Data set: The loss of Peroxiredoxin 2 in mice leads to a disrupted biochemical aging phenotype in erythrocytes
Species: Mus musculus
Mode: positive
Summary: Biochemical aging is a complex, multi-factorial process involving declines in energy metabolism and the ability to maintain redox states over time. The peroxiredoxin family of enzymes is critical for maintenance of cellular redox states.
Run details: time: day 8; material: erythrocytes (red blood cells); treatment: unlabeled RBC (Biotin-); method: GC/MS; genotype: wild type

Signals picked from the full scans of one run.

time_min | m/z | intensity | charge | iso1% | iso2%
17.88 | 339.7 | 6.4e4 | - | - | -
17.89 | 415.1 | 6.7e4 | - | - | -
17.89 | 195.1 | 6.6e4 | - | - | -
17.90 | 129.1 | 9.3e4 | - | - | -
17.90 | 223.2 | 6.2e4 | - | - | -
17.90 | 132.2 | 7.8e4 | - | - | -
17.90 | 162.5 | 7.3e4 | - | - | -
17.90 | 430.1 | 6.9e4 | - | - | -
17.90 | 146.0 | 6.4e4 | - | - | -
17.91 | 205.9 | 1.6e5 | - | - | -
17.91 | 96.5 | 1.1e5 | - | - | -
17.91 | 355.2 | 1.9e5 | - | - | -
17.91 | 266.1 | 8.1e4 | - | - | -
17.92 | 119.1 | 8.6e4 | - | - | -
17.92 | 210.1 | 7.8e4 | - | - | -
17.93 | 251.1 | 6.4e4 | - | - | -
17.93 | 190.6 | 1.5e5 | - | - | -
17.94 | 206.3 | 2.4e5 | - | - | -
17.94 | 176.9 | 8.1e4 | - | - | -
17.94 | 340.6 | 1.4e5 | - | - | -
17.94 | 95.0 | 9.2e4 | - | - | -
17.94 | 415.1 | 8.9e4 | - | - | -
17.94 | 342.9 | 9.3e4 | - | - | -
17.94 | 222.0 | 6.8e4 | - | - | -
17.95 | 119.1 | 7.7e4 | - | - | -
17.95 | 400.2 | 6.9e4 | - | - | -
17.95 | 253.1 | 6.3e4 | - | - | -
17.96 | 340.1 | 9.5e4 | - | - | -
17.97 | 279.9 | 1.6e5 | - | - | -
17.97 | 190.2 | 9.1e4 | - | - | -
17.98 | 72.0 | 1.0e5 | - | - | -
17.98 | 279.5 | 6.7e4 | - | - | -
17.98 | 357.2 | 6.6e4 | - | - | -
17.98 | 55.2 | 7.6e4 | - | - | -
17.98 | 145.1 | 6.9e4 | - | - | -
17.99 | 146.7 | 1.7e5 | - | - | -
18.00 | 72.4 | 2.9e5 | - | - | -
18.00 | 163.2 | 6.9e4 | - | - | -
18.00 | 204.7 | 6.4e4 | - | - | -
18.02 | 165.0 | 6.5e4 | - | - | -
